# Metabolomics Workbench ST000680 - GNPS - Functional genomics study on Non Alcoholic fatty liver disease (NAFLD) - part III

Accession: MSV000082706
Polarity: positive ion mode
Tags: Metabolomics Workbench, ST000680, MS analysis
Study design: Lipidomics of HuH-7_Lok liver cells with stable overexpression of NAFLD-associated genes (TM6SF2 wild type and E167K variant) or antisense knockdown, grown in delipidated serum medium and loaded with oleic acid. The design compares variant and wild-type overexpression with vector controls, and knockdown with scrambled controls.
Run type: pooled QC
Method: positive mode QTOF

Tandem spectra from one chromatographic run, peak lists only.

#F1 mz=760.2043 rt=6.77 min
mz,intensity
125.0004,25
184.0730,999
223.0635,39
266.9985,38
281.0498,61
341.0208,26
355.0706,221
371.1014,296
429.0895,72
758.1576,25
760.1995,617

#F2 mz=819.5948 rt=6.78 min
mz,intensity
184.0736,264
185.0722,25
761.5901,121
786.6010,73
786.6318,26
810.5984,999
811.6036,920

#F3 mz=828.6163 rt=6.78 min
mz,intensity
184.0718,131
758.5619,7
770.5886,33
770.6160,114
772.5689,10
772.6102,33
828.6147,999

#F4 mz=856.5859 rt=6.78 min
mz,intensity
146.9847,18
184.0740,270
185.0783,41
673.5238,284
797.4668,42
797.5027,169
797.5311,179
798.5821,84
798.6151,106
798.6431,21
811.5906,43
856.5737,999

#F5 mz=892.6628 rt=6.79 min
mz,intensity
184.0687,42
184.0832,45
526.3264,125
608.3361,103
794.6912,94
810.6039,254
810.6283,48
827.6909,80
834.6030,999
834.6378,64
874.6688,165
874.7167,41

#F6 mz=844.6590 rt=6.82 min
mz,intensity
184.0726,113
786.6021,999
844.6465,267

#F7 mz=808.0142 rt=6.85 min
mz,intensity
146.9817,39
184.0725,641
185.0759,87
603.5433,87
625.5168,389
652.5371,37
749.5114,518
749.5608,32
786.6010,999
787.6036,972
788.6051,444

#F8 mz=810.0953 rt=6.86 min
mz,intensity
124.9996,25
184.0736,999
626.5215,26
750.5118,27
786.6022,26
787.6070,21
808.0096,39
808.5828,31

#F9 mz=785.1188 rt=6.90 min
mz,intensity
124.9997,38
184.0725,999
185.0752,84
604.5346,23
724.4979,33
760.5825,51
760.6146,20
761.5923,56
782.5699,83
783.6109,41

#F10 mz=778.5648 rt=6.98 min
mz,intensity
184.0692,83
184.0788,38
185.0808,22
387.2926,31
388.2946,103
389.2944,28
390.2729,38
391.2737,28
637.5544,999
720.5651,109
720.5999,425
768.5984,35

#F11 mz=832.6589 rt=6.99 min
mz,intensity
184.0734,216
341.3014,39
506.3700,57
604.5410,77
629.5609,71
649.5203,517
649.5601,83
745.5519,51
745.5824,108
773.5070,588
774.5994,999
813.6120,30

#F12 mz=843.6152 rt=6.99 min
mz,intensity
184.0673,29
184.0785,44
320.2067,26
429.3609,56
429.3810,38
603.5304,27
660.5540,66
740.4901,78
744.5545,30
760.5900,40
783.4745,31
783.5038,55
783.5271,177
784.5316,92
784.5733,92
785.5920,67
785.6259,98
786.6108,62
787.6196,46
826.4263,11
826.4824,47
843.6265,999

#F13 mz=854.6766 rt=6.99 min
mz,intensity
184.0721,90
795.5046,21
796.6256,999
854.6768,180

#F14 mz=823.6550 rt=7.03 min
mz,intensity
184.0729,999
185.0770,127
651.5339,85
775.5269,99
812.6196,935

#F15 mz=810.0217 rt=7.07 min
mz,intensity
124.9996,22
184.0731,999
604.5320,44
626.5233,75
726.5048,22
750.5229,113
759.6250,28
775.4964,29
782.6257,24
784.5719,103
785.5651,61
785.6004,60
807.0754,32

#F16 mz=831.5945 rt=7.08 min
mz,intensity
184.0728,237
185.0748,28
563.3265,26
648.5637,31
744.5676,41
772.5206,53
772.5742,26
772.6116,46
772.6401,30
773.6266,999
831.6028,896

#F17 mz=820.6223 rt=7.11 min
mz,intensity
184.0735,200
762.6032,695
820.6281,999

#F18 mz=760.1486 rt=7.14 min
mz,intensity
124.9990,37
184.0728,999
185.0763,39
741.6246,24

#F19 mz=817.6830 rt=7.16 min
mz,intensity
184.0722,307
465.3473,30
758.5233,52
759.6382,740
761.5900,18
799.6753,22
817.6803,999

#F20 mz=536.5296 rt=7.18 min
mz,intensity
147.0715,7
221.0880,12
223.0717,9
248.9840,12
252.2814,12
253.2746,20
254.2823,9
264.2702,130
265.2696,245
266.2765,86
281.0463,70
282.2773,16
282.2957,7
283.2858,32
284.2829,33
326.9611,28
341.0220,18
341.0298,7
415.0236,8
415.0350,24
506.5399,13
518.5141,75
518.5430,11
536.5279,999

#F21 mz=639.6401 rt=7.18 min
mz,intensity
88.1139,318
510.1964,78
534.5013,294
622.2934,29
622.3094,87
622.3348,419
622.4160,87
622.4618,87
639.6420,999

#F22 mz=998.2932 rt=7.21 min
mz,intensity
147.0649,9
207.0310,13
221.0833,22
223.0630,26
266.9987,45
281.0511,121
295.1035,9
297.0828,29
341.0184,128
355.0701,333
371.1015,389
415.0363,26
429.0890,291
445.1203,263
503.1073,158
519.1400,56
577.1272,8
593.1581,13
651.1472,8
725.1675,15
741.1954,15
947.2173,15
963.2549,248
995.0983,12
998.2892,999

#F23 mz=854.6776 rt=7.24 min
mz,intensity
184.0730,104
796.6201,999
854.6710,269

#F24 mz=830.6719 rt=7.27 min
mz,intensity
184.0724,138
185.0783,10
444.3153,10
445.3438,14
771.5815,18
772.6232,494
774.6248,25
790.5387,19
830.6655,999

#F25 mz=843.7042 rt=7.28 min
mz,intensity
184.0728,160
785.6522,999
787.5979,60

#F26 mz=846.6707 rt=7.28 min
mz,intensity
184.0724,171
788.6169,999

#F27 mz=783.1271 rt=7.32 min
mz,intensity
86.0952,51
146.9815,89
184.0715,999
185.0754,75
641.5881,514
723.4993,50
723.5620,99
724.5380,199
724.5653,447

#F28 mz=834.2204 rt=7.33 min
mz,intensity
184.0725,8
207.0302,12
223.0627,35
266.9971,47
281.0511,72
297.0837,23
341.0177,94
355.0704,284
371.1008,343
429.0878,144
445.1183,206
447.0991,22
503.1105,10
650.5869,50
651.5942,24
774.5759,54
775.5773,43
834.2217,999

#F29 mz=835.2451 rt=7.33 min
mz,intensity
184.0725,49
207.0316,69
223.0631,145
224.0651,49
266.9994,156
267.9995,77
281.0520,267
282.0521,141
297.0835,86
341.0189,313
342.0201,205
355.0699,910
356.0694,746
371.1016,999
372.1032,847
429.0908,349
430.0891,425
445.1213,438
446.1218,559
447.0977,63
448.0970,51
650.5848,68
651.5917,99
652.5895,50
774.5913,62
775.5801,144
776.5869,55
833.6538,206

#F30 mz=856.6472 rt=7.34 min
mz,intensity
184.0728,123
219.1764,7
220.1774,7
761.5068,8
791.5349,9
796.6487,5
797.4996,7
797.6193,7
798.6347,226
856.6445,999

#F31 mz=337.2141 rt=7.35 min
mz,intensity
59.0635,999
279.0912,37
337.2111,581

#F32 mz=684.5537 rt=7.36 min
mz,intensity
91.0589,14
117.0666,17
175.1519,17
201.1620,24
229.1957,23
263.2361,36
295.2536,27
311.2591,32
313.2505,48
313.2645,16
337.2781,108
339.2853,20
363.2820,35
385.2813,21
387.2839,68
387.3044,17
389.3268,21
403.2711,14
411.3164,25
439.3504,24
557.4130,17
575.4913,32
624.3106,18
624.3285,45
649.5208,492
649.5697,27
667.5365,524
684.5616,999

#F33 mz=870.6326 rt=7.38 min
mz,intensity
124.9973,8
184.0739,73
665.5850,14
687.5631,40
810.6069,9
811.5672,150
811.6617,9
811.6822,15
812.6260,326
812.6718,362
814.6129,8
870.6382,999

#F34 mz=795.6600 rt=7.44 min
mz,intensity
612.5684,561
736.5614,999

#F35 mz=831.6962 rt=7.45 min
mz,intensity
184.0730,233
773.6515,297
813.6837,8
831.6960,999

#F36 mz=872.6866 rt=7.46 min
mz,intensity
184.0726,120
813.5785,29
814.6325,999

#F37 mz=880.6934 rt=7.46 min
mz,intensity
184.0734,74
795.6262,107
822.6323,999
880.6824,329

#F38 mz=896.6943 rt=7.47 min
mz,intensity
184.0717,82
713.5837,95
713.6152,24
795.6580,21
811.6180,36
811.6471,35
837.5823,333
837.6461,24
838.6317,999
840.6421,39
879.4811,22

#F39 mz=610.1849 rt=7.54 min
mz,intensity
73.0470,14
147.0649,23
221.0840,108
266.9990,103
281.0510,114
311.2584,34
313.2745,33
326.9664,20
337.2759,23
339.2883,39
355.0712,546
371.1024,20
400.9860,62
415.0368,43
489.0591,21
575.5035,115
577.1299,29
610.1855,999

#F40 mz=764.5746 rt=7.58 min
mz,intensity
101.1084,5
102.1284,158
383.1467,5
439.2024,8
495.2667,41
551.3295,58
579.5383,62
607.3912,93
663.4541,236
762.1462,6
764.5741,999

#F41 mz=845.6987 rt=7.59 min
mz,intensity
184.0733,230
683.6325,40
683.6619,23
786.5351,23
786.5613,54
787.5912,44
787.6701,773
789.6321,92
827.7031,16
845.7007,999

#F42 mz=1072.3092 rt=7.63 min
mz,intensity
147.0655,6
207.0320,9
221.0848,20
223.0628,15
266.9990,29
281.0511,85
295.1055,6
297.0822,22
341.0187,90
355.0705,282
369.1230,6
371.1022,273
415.0368,18
429.0896,196
445.1212,198
503.1079,99
519.1393,41
577.1273,28
593.1588,10
667.1770,9
799.1881,12
815.2068,12
1021.2434,17
1037.2745,219
1068.8839,9
1072.3099,999

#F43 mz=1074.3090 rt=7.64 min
mz,intensity
223.0638,15
266.9991,21
281.0522,58
282.0520,18
283.0508,16
341.0193,52
342.0175,20
343.0179,22
355.0711,171
356.0724,81
357.0693,82
371.1027,157
372.1035,77
373.1015,71
429.0909,98
430.0906,54
431.0884,65
445.1220,94
446.1209,46
447.1203,67
503.1082,39
504.1095,28
505.1066,37
519.1427,17
521.1378,15
1023.2433,18
1039.2740,220
1074.3086,999

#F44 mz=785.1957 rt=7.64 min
mz,intensity
184.0723,999
685.4420,115

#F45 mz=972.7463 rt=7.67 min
mz,intensity
264.2696,110
612.6100,72
630.6192,624
648.6323,130
792.6581,48
954.7231,880
972.7355,999

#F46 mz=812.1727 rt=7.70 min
mz,intensity
184.0734,711
185.0752,79
586.5920,62
626.5760,48
626.5930,217
627.5776,249
627.6063,104
627.6380,72
628.5852,393
629.5335,113
629.5973,64
652.6028,129
750.5678,226
751.5696,190
752.5634,224
752.5909,550
753.5051,123
753.5663,171
776.5863,54
777.5734,107
777.6348,36
787.6615,403
787.6923,180
788.6806,489
788.7148,90
809.6453,999
810.6550,826
812.1707,501

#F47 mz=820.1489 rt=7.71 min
mz,intensity
184.0723,56
185.0637,7
341.0144,9
517.8564,17
586.5930,65
587.5894,71
604.6152,48
612.5958,18
612.6255,45
613.6005,12
630.6212,24
631.6335,18
636.6254,37
760.6112,20
760.6379,27
767.5173,13
790.6268,21
793.5873,21
795.6542,14
813.6533,31
813.6859,45
820.1503,999

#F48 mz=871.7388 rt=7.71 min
mz,intensity
184.0729,132
813.6873,999
871.7407,175

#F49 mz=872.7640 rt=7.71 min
mz,intensity
184.0735,112
667.5993,26
689.5850,100
813.5769,445
813.6897,62
814.6876,999

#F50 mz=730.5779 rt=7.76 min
mz,intensity
184.0720,13
294.3196,11
307.3024,5
339.2893,250
367.3286,6
392.2953,141
420.3162,6
462.3009,11
589.5609,93
670.4451,17
670.4688,10
712.5668,14
730.5789,999

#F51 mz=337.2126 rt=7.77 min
mz,intensity
59.0635,999
337.2141,459
